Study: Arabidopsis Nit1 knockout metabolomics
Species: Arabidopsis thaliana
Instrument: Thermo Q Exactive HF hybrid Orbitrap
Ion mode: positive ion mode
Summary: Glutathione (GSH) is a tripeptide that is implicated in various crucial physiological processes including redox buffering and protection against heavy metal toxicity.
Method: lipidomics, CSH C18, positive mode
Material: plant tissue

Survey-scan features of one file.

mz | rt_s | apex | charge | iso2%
417.316 | 211 | 4.1e5 | - | -
840.540 | 211 | 4.0e5 | - | -
599.409 | 211 | 3.2e5 | - | -
557.421 | 211 | 3.4e6 | 1 | 9
764.532 | 211 | 2.7e6 | 1 | -
783.566 | 211 | 2.6e6 | 1 | -
337.274 | 211 | 2.5e6 | 1 | -
304.264 | 211 | 1.9e6 | 1 | -
306.279 | 211 | 1.8e6 | 1 | -
720.498 | 211 | 1.6e6 | 1 | -
787.454 | 211 | 1.4e6 | 1 | -
755.536 | 211 | 1.2e6 | - | -
298.311 | 211 | 1.1e6 | - | -
794.535 | 211 | 9.1e5 | 1 | -
800.581 | 211 | 5.4e5 | 1 | -
505.390 | 211 | 5.4e5 | 2 | -
824.580 | 211 | 4.2e5 | - | -
427.781 | 211 | 3.7e5 | - | -
429.797 | 211 | 3.7e5 | - | -
184.624 | 211 | 3.2e5 | - | -
441.335 | 211 | 3.1e5 | - | -
832.571 | 211 | 1.8e6 | 1 | -
757.430 | 211 | 4.6e5 | - | -
312.327 | 212 | 5.5e5 | - | -
483.377 | 212 | 5.2e5 | - | -
160.023 | 212 | 4.6e5 | - | -
214.033 | 212 | 3.1e5 | - | -
324.217 | 212 | 2.5e6 | 1 | -
301.141 | 212 | 2.3e6 | 1 | -
813.514 | 212 | 1.4e6 | 1 | 17
415.358 | 212 | 1.3e6 | 1 | -
368.426 | 212 | 6.2e5 | 1 | -
728.488 | 212 | 5.9e5 | - | -
413.267 | 213 | 2.2e6 | 1 | -
758.498 | 213 | 5.1e5 | - | -
479.374 | 213 | 4.8e5 | - | -
780.482 | 213 | 4.8e5 | - | -
187.624 | 213 | 1.2e6 | 2 | -
884.603 | 213 | 1.0e6 | 1 | -
770.534 | 213 | 7.5e5 | 1 | -
187.629 | 213 | 7.5e5 | - | -
856.606 | 213 | 7.2e5 | - | -
187.874 | 213 | 5.1e5 | - | -
461.365 | 213 | 3.5e5 | - | -
187.880 | 213 | 3.1e5 | - | -
409.379 | 214 | 7.6e5 | - | -
159.031 | 214 | 7.4e5 | - | -
420.774 | 214 | 5.1e5 | - | -
279.152 | 214 | 3.4e5 | - | -
421.311 | 214 | 3.3e5 | - | -
214.080 | 214 | 1.5e6 | - | -
441.797 | 214 | 5.5e5 | - | -
231.642 | 215 | 2.7e6 | 2 | -
335.259 | 215 | 2.4e6 | 1 | -
954.616 | 215 | 1.8e6 | 1 | -
231.649 | 215 | 1.6e6 | - | -
307.227 | 215 | 1.6e6 | 1 | -
567.442 | 215 | 1.4e6 | 1 | -
231.893 | 215 | 1.4e6 | - | -
953.598 | 215 | 8.8e5 | - | -
231.900 | 215 | 8.6e5 | - | -
747.504 | 215 | 6.8e5 | 1 | -
754.502 | 215 | 4.8e5 | - | -
729.493 | 215 | 3.2e5 | - | -
828.540 | 215 | 2.1e6 | 1 | 15
947.514 | 215 | 1.2e6 | 1 | 22
816.539 | 215 | 1.1e6 | 1 | -
782.534 | 215 | 7.2e5 | - | -
232.881 | 215 | 6.2e5 | - | -
232.888 | 215 | 3.7e5 | - | -
233.132 | 215 | 3.6e5 | - | -
198.177 | 215 | 3.5e5 | - | -
276.199 | 215 | 3.5e5 | - | -
364.358 | 215 | 1.8e6 | - | -
788.546 | 215 | 1.1e6 | 1 | -
494.385 | 215 | 8.7e5 | 1 | -
408.773 | 215 | 8.1e5 | 2 | -
800.545 | 215 | 4.9e5 | - | -
970.612 | 215 | 4.9e5 | - | -
700.493 | 215 | 4.8e5 | - | -
854.557 | 215 | 4.1e5 | - | -
146.064 | 216 | 3.4e5 | - | -
812.506 | 216 | 1.1e6 | 1 | -
473.319 | 216 | 7.9e5 | - | -
794.534 | 217 | 9.5e5 | 1 | -
585.431 | 217 | 5.0e5 | - | -
819.488 | 217 | 3.5e5 | - | -
597.414 | 217 | 2.7e6 | 1 | -
163.133 | 217 | 1.7e6 | - | -
214.102 | 217 | 1.3e6 | - | -
592.458 | 217 | 1.2e6 | 1 | -
395.368 | 217 | 1.1e6 | 1 | -
567.421 | 217 | 8.2e5 | - | -
796.547 | 217 | 6.6e5 | - | -
214.074 | 217 | 5.5e5 | - | -
812.545 | 217 | 4.0e5 | - | -
1171.837 | 217 | 3.8e5 | - | -
214.109 | 217 | 3.6e5 | - | -
259.148 | 217 | 3.2e5 | - | -
845.504 | 218 | 3.5e6 | 1 | 15
